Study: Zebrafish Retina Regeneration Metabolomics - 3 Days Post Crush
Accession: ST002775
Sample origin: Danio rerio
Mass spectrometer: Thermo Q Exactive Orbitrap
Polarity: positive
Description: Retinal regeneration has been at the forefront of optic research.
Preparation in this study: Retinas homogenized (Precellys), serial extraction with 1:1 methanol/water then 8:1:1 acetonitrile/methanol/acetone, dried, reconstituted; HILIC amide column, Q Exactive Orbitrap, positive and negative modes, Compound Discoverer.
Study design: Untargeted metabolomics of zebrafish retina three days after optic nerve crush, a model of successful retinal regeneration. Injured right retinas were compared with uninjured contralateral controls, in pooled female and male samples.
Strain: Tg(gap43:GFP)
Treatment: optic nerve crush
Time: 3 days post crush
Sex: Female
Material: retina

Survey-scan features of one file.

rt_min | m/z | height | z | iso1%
6.41 | 276.138 | 2.3e5 | - | -
6.41 | 218.085 | 2.1e5 | - | -
6.41 | 205.118 | 2.0e5 | - | -
6.41 | 422.106 | 1.9e5 | - | -
6.41 | 117.102 | 1.4e5 | - | -
6.43 | 233.113 | 2.9e6 | 1 | 11
6.43 | 132.066 | 2.0e6 | - | -
6.43 | 291.021 | 1.2e6 | - | -
6.43 | 327.130 | 1.2e6 | - | -
6.43 | 297.111 | 1.1e6 | - | -
6.43 | 127.050 | 8.2e5 | - | -
6.43 | 269.161 | 7.1e5 | 1 | 27
6.43 | 112.076 | 5.7e5 | - | -
6.43 | 319.093 | 5.5e5 | - | -
6.43 | 424.996 | 5.0e5 | - | -
6.43 | 243.145 | 4.5e5 | - | -
6.43 | 236.113 | 3.9e5 | - | -
6.43 | 168.096 | 3.3e5 | - | -
6.43 | 91.114 | 2.8e5 | - | -
6.43 | 332.192 | 2.5e5 | - | -
6.43 | 186.107 | 2.5e5 | - | -
6.43 | 276.084 | 2.2e5 | - | -
6.43 | 354.078 | 2.1e5 | - | -
6.43 | 70.066 | 1.9e5 | - | -
6.43 | 322.066 | 1.7e5 | - | -
6.43 | 98.985 | 1.6e5 | - | -
6.45 | 162.116 | 3.1e6 | - | -
6.45 | 74.061 | 1.8e6 | - | -
6.45 | 290.938 | 1.6e6 | - | -
6.45 | 162.117 | 1.3e6 | - | -
6.45 | 130.069 | 1.1e6 | - | -
6.45 | 104.071 | 1.1e6 | - | -
6.45 | 247.129 | 7.5e5 | - | -
6.45 | 311.123 | 7.2e5 | - | -
6.45 | 268.956 | 6.4e5 | - | -
6.45 | 224.113 | 6.0e5 | - | -
6.45 | 424.912 | 5.5e5 | - | -
6.45 | 103.039 | 4.1e5 | - | -
6.45 | 372.142 | 4.0e5 | - | -
6.45 | 374.105 | 3.9e5 | - | -
6.45 | 178.946 | 3.9e5 | - | -
6.45 | 83.061 | 3.9e5 | - | -
6.45 | 361.198 | 3.6e5 | - | -
6.45 | 124.938 | 3.5e5 | - | -
6.45 | 306.195 | 3.4e5 | - | -
6.45 | 228.098 | 2.7e5 | - | -
6.45 | 172.938 | 2.4e5 | - | -
6.45 | 259.042 | 2.2e5 | - | -
6.45 | 194.092 | 2.2e5 | - | -
6.45 | 372.158 | 2.2e5 | - | -
6.45 | 200.049 | 2.1e5 | - | -
6.45 | 156.138 | 2.0e5 | - | -
6.45 | 402.930 | 2.0e5 | - | -
6.45 | 130.086 | 1.8e5 | - | -
6.45 | 206.067 | 1.7e5 | - | -
6.45 | 280.139 | 1.7e5 | - | -
6.45 | 142.948 | 1.7e5 | - | -
6.45 | 332.095 | 1.6e5 | - | -
6.45 | 148.043 | 1.6e5 | - | -
6.45 | 214.064 | 1.4e5 | - | -
6.47 | 213.123 | 9.2e5 | - | -
6.47 | 230.133 | 4.8e5 | - | -
6.47 | 129.102 | 4.2e5 | - | -
6.47 | 164.092 | 2.9e5 | - | -
6.47 | 206.102 | 2.7e5 | - | -
6.47 | 294.102 | 2.0e5 | - | -
6.47 | 478.179 | 1.6e5 | - | -
6.47 | 174.087 | 1.6e5 | - | -
6.47 | 258.145 | 1.4e5 | - | -
6.48 | 116.071 | 1.7e6 | - | -
6.48 | 246.145 | 1.4e6 | - | -
6.48 | 190.107 | 5.1e5 | - | -
6.48 | 174.112 | 3.5e5 | - | -
6.48 | 183.074 | 3.4e5 | - | -
6.48 | 260.160 | 3.3e5 | - | -
6.48 | 275.160 | 3.3e5 | - | -
6.48 | 98.060 | 2.8e5 | - | -
6.48 | 198.074 | 2.6e5 | - | -
6.48 | 284.160 | 2.2e5 | - | -
6.48 | 170.092 | 1.9e5 | - | -
6.48 | 767.028 | 1.5e5 | - | -
6.48 | 109.101 | 1.4e5 | - | -
6.50 | 325.113 | 2.9e6 | - | -
6.50 | 381.079 | 2.6e6 | - | -
6.50 | 113.108 | 1.7e6 | - | -
6.50 | 138.091 | 1.6e6 | 1 | 10
6.50 | 462.181 | 1.6e6 | - | -
6.50 | 144.065 | 1.5e6 | - | -
6.50 | 388.181 | 1.0e6 | - | -
6.50 | 84.081 | 1.0e6 | - | -
6.50 | 145.050 | 6.2e5 | - | -
6.50 | 163.060 | 6.1e5 | - | -
6.50 | 85.029 | 4.7e5 | - | -
6.50 | 633.054 | 4.4e5 | - | -
6.50 | 173.081 | 4.4e5 | - | -
6.50 | 170.096 | 3.4e5 | - | -
6.50 | 305.074 | 2.0e5 | - | -
6.50 | 172.106 | 1.6e5 | - | -
6.52 | 113.000 | 9.5e5 | - | -
6.52 | 541.174 | 6.0e5 | - | -
6.52 | 182.081 | 3.1e5 | - | -
6.52 | 272.106 | 2.2e5 | - | -
6.52 | 97.029 | 2.1e5 | - | -
6.52 | 326.146 | 1.5e5 | - | -
6.54 | 125.071 | 1.5e5 | - | -
6.54 | 171.101 | 1.4e5 | - | -
6.55 | 95.061 | 1.9e6 | - | -
6.55 | 124.087 | 1.1e6 | - | -
6.55 | 153.066 | 6.8e5 | - | -
6.55 | 261.144 | 6.5e5 | - | -
6.55 | 200.147 | 5.7e5 | - | -
6.55 | 256.067 | 5.5e5 | - | -
6.55 | 170.092 | 5.5e5 | - | -
6.55 | 368.059 | 4.9e5 | - | -
6.55 | 68.050 | 3.8e5 | - | -
6.55 | 194.092 | 3.5e5 | - | -
6.55 | 315.051 | 3.4e5 | - | -
6.55 | 167.105 | 2.6e5 | - | -
6.55 | 169.116 | 2.1e5 | - | -
6.55 | 375.198 | 1.7e5 | - | -
6.55 | 97.072 | 1.6e5 | - | -
6.55 | 317.049 | 1.4e5 | - | -
6.55 | 87.726 | 1.4e5 | - | -
6.57 | 437.007 | 3.0e5 | - | -
6.57 | 154.073 | 2.2e5 | - | -
6.59 | 170.117 | 2.7e6 | 1 | 13
6.59 | 158.118 | 1.6e6 | 1 | 9
6.61 | 499.079 | 2.7e6 | 1 | 16
6.61 | 148.073 | 2.3e6 | 1 | 9
6.61 | 79.022 | 1.7e6 | - | -
6.61 | 213.084 | 1.6e6 | - | -
6.61 | 152.074 | 8.0e5 | - | -
6.61 | 485.064 | 5.8e5 | - | -
6.61 | 157.097 | 5.5e5 | - | -
6.61 | 147.071 | 5.0e5 | - | -
6.61 | 342.139 | 4.7e5 | - | -
6.61 | 115.087 | 4.2e5 | - | -
6.61 | 326.116 | 3.8e5 | - | -
6.61 | 211.119 | 3.2e5 | - | -
6.61 | 407.110 | 2.7e5 | - | -
6.61 | 158.081 | 2.3e5 | - | -
6.61 | 147.088 | 1.5e5 | - | -
6.62 | 381.079 | 2.3e6 | 1 | 17
6.62 | 357.134 | 2.0e6 | 1 | 12
6.62 | 533.156 | 4.9e5 | 1 | 26
6.62 | 150.128 | 4.8e5 | - | -
6.62 | 451.176 | 4.8e5 | - | -
6.62 | 192.106 | 4.5e5 | - | -
6.62 | 633.054 | 4.1e5 | - | -
6.62 | 173.092 | 3.3e5 | - | -
6.62 | 174.076 | 3.3e5 | - | -
6.62 | 128.071 | 1.7e5 | - | -
6.64 | 148.073 | 3.0e6 | 1 | 7
6.64 | 219.134 | 1.2e6 | - | -
6.64 | 133.080 | 1.0e6 | - | -
6.64 | 129.066 | 5.2e5 | - | -
6.64 | 171.076 | 4.8e5 | - | -
6.64 | 330.130 | 4.3e5 | - | -
6.64 | 370.126 | 3.4e5 | - | -
6.64 | 85.053 | 2.2e5 | - | -
6.64 | 187.108 | 2.1e5 | - | -
6.66 | 310.176 | 2.1e6 | 1 | 15
6.66 | 91.050 | 1.2e6 | - | -
6.66 | 131.047 | 8.1e5 | - | -
6.66 | 73.065 | 4.6e5 | - | -
6.66 | 286.151 | 4.4e5 | - | -
6.66 | 416.168 | 4.3e5 | - | -
6.66 | 205.118 | 3.4e5 | - | -
6.66 | 261.108 | 2.4e5 | - | -
6.66 | 493.065 | 1.7e5 | - | -
6.68 | 147.079 | 2.4e6 | - | -
6.68 | 401.214 | 1.1e6 | - | -
6.68 | 147.080 | 1.0e6 | - | -
6.68 | 337.109 | 9.3e5 | 1 | 10
6.68 | 325.014 | 8.3e5 | - | -
6.68 | 331.092 | 4.6e5 | - | -
6.68 | 169.054 | 4.4e5 | - | -
6.68 | 88.040 | 3.0e5 | - | -
6.68 | 465.067 | 2.4e5 | - | -
6.68 | 227.100 | 2.4e5 | - | -
6.68 | 458.989 | 2.3e5 | - | -
6.68 | 413.177 | 2.2e5 | - | -
6.68 | 265.154 | 1.9e5 | - | -
6.68 | 443.085 | 1.6e5 | - | -
6.68 | 449.101 | 1.5e5 | - | -
6.68 | 293.145 | 1.5e5 | - | -
6.68 | 371.047 | 1.4e5 | - | -
6.69 | 132.102 | 2.5e6 | 1 | 5
6.69 | 315.127 | 1.7e6 | 1 | 11
6.69 | 293.084 | 9.7e5 | - | -
6.69 | 252.170 | 5.0e5 | - | -
6.69 | 359.091 | 4.5e5 | - | -
6.69 | 147.058 | 3.9e5 | - | -
6.69 | 303.033 | 3.9e5 | - | -
6.69 | 147.095 | 3.2e5 | - | -
6.69 | 352.161 | 2.9e5 | - | -
6.69 | 169.063 | 2.4e5 | - | -
6.69 | 207.014 | 2.3e5 | - | -
6.69 | 422.991 | 1.7e5 | - | -
6.69 | 353.074 | 1.6e5 | - | -
6.69 | 205.100 | 1.4e5 | - | -
6.71 | 225.134 | 3.0e6 | 1 | 14
6.71 | 263.160 | 1.4e6 | - | -
6.71 | 414.152 | 1.3e6 | - | -
6.71 | 213.123 | 1.2e6 | 1 | 10
6.71 | 272.143 | 1.0e6 | - | -
6.71 | 400.132 | 9.8e5 | - | -
6.71 | 170.055 | 5.9e5 | - | -
6.71 | 171.062 | 5.5e5 | - | -
6.71 | 169.062 | 5.2e5 | - | -
6.71 | 167.022 | 3.4e5 | - | -
6.71 | 270.145 | 2.4e5 | - | -
6.71 | 343.161 | 1.5e5 | - | -
6.73 | 294.181 | 8.5e5 | 1 | 17
6.73 | 266.123 | 6.1e5 | - | -
6.73 | 169.054 | 5.4e5 | - | -
6.73 | 436.134 | 4.6e5 | - | -
6.73 | 438.150 | 4.2e5 | - | -
6.73 | 246.145 | 3.4e5 | - | -
6.73 | 314.171 | 3.4e5 | - | -
6.73 | 322.187 | 2.7e5 | - | -
6.73 | 220.068 | 2.5e5 | - | -
6.73 | 310.999 | 2.1e5 | - | -
6.73 | 494.176 | 2.0e5 | - | -
6.73 | 266.159 | 1.4e5 | - | -
6.75 | 161.128 | 1.6e6 | - | -
6.75 | 114.066 | 1.5e6 | - | -
6.75 | 380.108 | 9.8e5 | - | -
6.75 | 226.155 | 8.8e5 | 1 | 12
6.75 | 347.203 | 6.4e5 | 1 | 17
6.75 | 154.059 | 4.1e5 | - | -
6.75 | 294.144 | 3.4e5 | - | -
6.75 | 319.140 | 3.2e5 | - | -
6.75 | 181.139 | 2.9e5 | - | -
6.75 | 136.048 | 2.4e5 | - | -
6.75 | 336.153 | 1.6e5 | - | -
6.75 | 239.089 | 1.5e5 | - | -
6.75 | 122.081 | 1.4e5 | - | -
6.76 | 288.203 | 1.6e6 | 1 | 13
6.76 | 79.022 | 1.3e6 | - | -
6.76 | 156.964 | 5.7e5 | - | -
6.76 | 206.055 | 4.1e5 | - | -
6.78 | 198.087 | 3.0e6 | 1 | 10
6.78 | 395.149 | 4.0e5 | - | -
6.78 | 245.113 | 3.8e5 | - | -
6.78 | 284.160 | 3.5e5 | - | -
6.78 | 70.066 | 2.1e5 | - | -
6.78 | 332.075 | 1.7e5 | - | -
6.78 | 276.922 | 1.6e5 | - | -
6.80 | 434.126 | 2.3e6 | 1 | 19
6.80 | 161.092 | 1.5e6 | - | -
6.80 | 361.183 | 1.2e6 | - | -
6.80 | 361.059 | 6.8e5 | - | -
6.80 | 276.155 | 5.4e5 | - | -
6.80 | 325.998 | 4.6e5 | - | -
6.80 | 333.060 | 4.4e5 | - | -
6.80 | 328.115 | 4.3e5 | - | -
6.80 | 367.056 | 3.7e5 | - | -
6.80 | 472.194 | 3.6e5 | - | -
6.80 | 110.072 | 3.5e5 | - | -
6.80 | 304.016 | 2.4e5 | - | -
6.80 | 355.042 | 2.2e5 | - | -
6.80 | 347.980 | 1.8e5 | - | -
6.80 | 227.139 | 1.7e5 | - | -
6.80 | 132.066 | 1.4e5 | - | -
6.82 | 113.071 | 2.4e6 | 1 | 6
6.82 | 377.145 | 2.1e6 | - | -
6.82 | 233.113 | 1.6e6 | 1 | 14
6.82 | 131.034 | 1.4e6 | - | -
6.82 | 199.088 | 1.3e6 | 1 | 12
6.82 | 149.057 | 1.2e6 | 1 | 7
6.82 | 193.052 | 9.2e5 | - | -
6.82 | 177.100 | 8.0e5 | - | -
6.82 | 130.053 | 7.6e5 | - | -
6.82 | 221.113 | 6.9e5 | - | -
6.82 | 157.170 | 6.7e5 | - | -
6.82 | 186.016 | 5.8e5 | - | -
6.82 | 149.067 | 5.1e5 | - | -
6.82 | 311.983 | 4.1e5 | - | -
6.82 | 177.025 | 3.6e5 | - | -
6.82 | 85.029 | 3.4e5 | - | -
6.82 | 339.077 | 3.3e5 | - | -
6.82 | 160.073 | 3.3e5 | - | -
6.82 | 87.056 | 2.9e5 | - | -
6.82 | 199.082 | 2.9e5 | - | -
6.82 | 376.142 | 2.7e5 | - | -
6.82 | 321.165 | 2.7e5 | - | -
6.82 | 290.001 | 2.5e5 | - | -
6.82 | 210.017 | 2.4e5 | - | -
6.82 | 190.118 | 2.3e5 | - | -
6.82 | 209.026 | 2.0e5 | - | -
6.82 | 243.095 | 1.9e5 | - | -
6.82 | 75.032 | 1.7e5 | - | -
6.82 | 480.113 | 1.6e5 | - | -
6.82 | 344.134 | 1.5e5 | - | -
6.83 | 167.154 | 2.3e6 | 1 | 13
6.83 | 231.097 | 1.6e6 | - | -
6.83 | 116.071 | 1.1e6 | - | -
6.83 | 115.087 | 8.6e5 | - | -
6.83 | 152.071 | 6.7e5 | - | -
6.83 | 70.066 | 6.5e5 | - | -
6.83 | 130.048 | 6.3e5 | - | -
6.83 | 203.103 | 6.3e5 | - | -
6.83 | 141.066 | 5.7e5 | - | -
6.83 | 204.009 | 5.6e5 | - | -
6.83 | 114.055 | 3.6e5 | - | -
6.83 | 116.034 | 3.4e5 | - | -
6.83 | 75.027 | 2.4e5 | - | -
6.83 | 210.087 | 1.8e5 | - | -
6.83 | 340.132 | 1.8e5 | - | -
6.85 | 260.027 | 1.9e6 | - | -
6.85 | 127.123 | 1.8e6 | 1 | 8
6.85 | 149.027 | 1.6e6 | - | -
6.85 | 475.083 | 1.5e6 | - | -
6.85 | 195.003 | 1.1e6 | - | -
6.85 | 486.768 | 7.0e5 | 2 | 44
6.85 | 130.098 | 5.1e5 | - | -
6.85 | 74.024 | 4.9e5 | - | -
6.85 | 497.064 | 4.4e5 | - | -
6.85 | 248.124 | 3.5e5 | - | -
6.85 | 167.053 | 3.3e5 | - | -
6.85 | 402.094 | 3.2e5 | - | -
6.85 | 154.043 | 2.9e5 | - | -
6.85 | 158.092 | 2.6e5 | - | -
6.85 | 176.992 | 2.4e5 | - | -
6.85 | 173.066 | 2.3e5 | - | -
6.85 | 170.066 | 2.2e5 | - | -
6.85 | 157.080 | 2.0e5 | - | -
6.85 | 270.106 | 1.8e5 | - | -
6.85 | 269.076 | 1.7e5 | - | -
6.85 | 262.050 | 1.6e5 | - | -
6.87 | 198.053 | 2.5e6 | - | -
6.87 | 453.101 | 2.2e6 | - | -
6.87 | 431.119 | 1.9e6 | - | -
6.87 | 254.019 | 1.7e6 | - | -
6.87 | 177.087 | 1.2e6 | - | -
6.87 | 373.208 | 4.3e5 | - | -
6.87 | 218.113 | 3.6e5 | - | -
6.87 | 112.087 | 2.9e5 | - | -
6.87 | 173.092 | 2.8e5 | - | -
6.87 | 130.053 | 2.7e5 | - | -
6.87 | 186.162 | 2.4e5 | - | -
6.87 | 183.113 | 2.3e5 | - | -
6.87 | 142.098 | 1.9e5 | - | -
6.89 | 283.140 | 1.8e6 | 1 | 15
6.89 | 606.187 | 8.6e5 | 1 | 21
6.89 | 585.108 | 6.3e5 | - | -
6.89 | 584.205 | 5.4e5 | - | -
6.89 | 393.119 | 3.5e5 | - | -
6.89 | 218.150 | 2.6e5 | - | -
6.89 | 199.069 | 2.6e5 | - | -
6.89 | 402.246 | 2.5e5 | - | -
6.89 | 433.204 | 2.4e5 | - | -
6.90 | 260.197 | 1.3e6 | 1 | 11
6.90 | 306.195 | 3.0e5 | - | -
6.90 | 323.181 | 2.3e5 | - | -
6.90 | 175.071 | 1.4e5 | - | -
6.92 | 156.077 | 2.7e6 | - | -
6.92 | 229.129 | 1.5e6 | 1 | 11
6.92 | 136.062 | 8.2e5 | - | -
6.92 | 244.129 | 7.4e5 | - | -
6.92 | 392.034 | 6.7e5 | - | -
6.92 | 717.115 | 5.6e5 | 1 | 26
6.92 | 150.065 | 5.1e5 | - | -
6.92 | 269.161 | 3.5e5 | - | -
6.92 | 739.097 | 2.8e5 | - | -
6.92 | 295.140 | 2.7e5 | - | -
6.92 | 251.139 | 1.9e5 | - | -
6.92 | 348.058 | 1.7e5 | - | -
6.92 | 364.117 | 1.5e5 | - | -
6.92 | 97.029 | 1.5e5 | - | -
6.92 | 203.062 | 1.4e5 | - | -
6.92 | 148.043 | 1.4e5 | - | -
6.94 | 219.097 | 8.8e5 | - | -
6.94 | 204.098 | 7.1e5 | - | -
6.94 | 306.167 | 5.6e5 | - | -
6.94 | 349.067 | 5.3e5 | - | -
6.94 | 695.133 | 4.1e5 | 1 | 24
6.94 | 220.071 | 3.4e5 | - | -
6.94 | 201.087 | 3.1e5 | - | -
6.94 | 241.079 | 2.7e5 | - | -
6.94 | 294.181 | 2.2e5 | - | -
6.94 | 106.087 | 2.0e5 | - | -
6.94 | 369.188 | 1.9e5 | - | -
6.95 | 401.106 | 3.6e5 | - | -
6.95 | 172.144 | 2.1e5 | - | -
6.95 | 490.011 | 1.6e5 | - | -
6.97 | 136.062 | 9.1e5 | - | -
6.97 | 261.144 | 8.1e5 | 1 | 10
6.97 | 344.089 | 1.7e5 | - | -
6.97 | 127.032 | 1.6e5 | - | -
6.97 | 129.052 | 1.5e5 | - | -
6.99 | 377.139 | 1.5e6 | 1 | 16
6.99 | 372.141 | 6.2e5 | - | -
6.99 | 388.193 | 5.6e5 | - | -
6.99 | 542.066 | 4.4e5 | 1 | 17
6.99 | 564.048 | 2.5e5 | - | -
6.99 | 300.155 | 2.5e5 | - | -
6.99 | 268.140 | 2.2e5 | - | -
6.99 | 236.149 | 2.1e5 | - | -
